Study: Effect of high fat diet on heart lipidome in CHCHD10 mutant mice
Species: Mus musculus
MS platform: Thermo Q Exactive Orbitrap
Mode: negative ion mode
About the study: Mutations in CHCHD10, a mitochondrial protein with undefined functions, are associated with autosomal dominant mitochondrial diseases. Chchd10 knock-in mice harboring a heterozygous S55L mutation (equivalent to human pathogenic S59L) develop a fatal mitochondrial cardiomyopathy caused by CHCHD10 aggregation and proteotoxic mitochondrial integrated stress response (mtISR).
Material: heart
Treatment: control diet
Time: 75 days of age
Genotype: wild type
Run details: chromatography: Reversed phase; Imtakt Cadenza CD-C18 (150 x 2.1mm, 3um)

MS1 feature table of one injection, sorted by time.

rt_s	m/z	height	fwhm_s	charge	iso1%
1088	1433.072	1.7e5	6	1	66
1088	231.931	1.6e5	10	-	-
1088	1470.035	1.3e5	6	1	88
1088	728.525	1.3e5	7	-	-
1088	833.570	6.4e4	6	-	-
1089	1446.034	6.7e5	7	1	95
1089	785.509	2.8e5	6	-	-
1089	339.199	1.7e5	13	1	27
1089	1496.050	1.6e5	10	-	-
1089	249.978	1.1e5	13	-	-
1089	473.282	9.1e4	14	-	-
1090	1524.102	5.5e5	8	1	83
1090	1472.047	5.4e5	8	1	96
1090	862.597	5.4e5	24	1	61
1090	852.472	1.6e5	6	-	-
1090	908.518	1.5e5	6	-	-
1090	690.005	1.4e5	15	-	-
1091	770.530	4.5e5	10	1	49
1091	1237.780	3.7e5	8	-	-
1091	1498.066	3.0e5	10	1	80
1091	672.497	2.5e5	10	-	-
1091	1572.126	2.4e5	6	-	-
1091	1480.072	2.2e5	5	1	95
1091	1279.826	1.5e5	8	-	-
1092	934.648	3.1e5	9	1	74
1092	1529.112	1.5e5	7	-	-
1093	816.516	7.2e5	11	1	36
1093	862.560	5.9e5	9	-	-
1093	841.570	3.6e5	10	-	-
1093	1506.091	3.4e5	7	1	87
1093	842.593	2.7e5	9	-	-
1093	779.133	1.7e5	8	-	-
1093	591.522	1.6e5	7	-	-
1094	769.535	4.4e5	10	-	-
1094	1238.781	3.4e5	9	-	-
1094	1552.123	3.0e5	7	-	-
1094	934.535	2.6e5	8	-	-
1094	1266.983	1.7e5	10	-	-
1096	843.585	3.8e5	8	-	-
1096	201.397	3.4e5	9	-	-
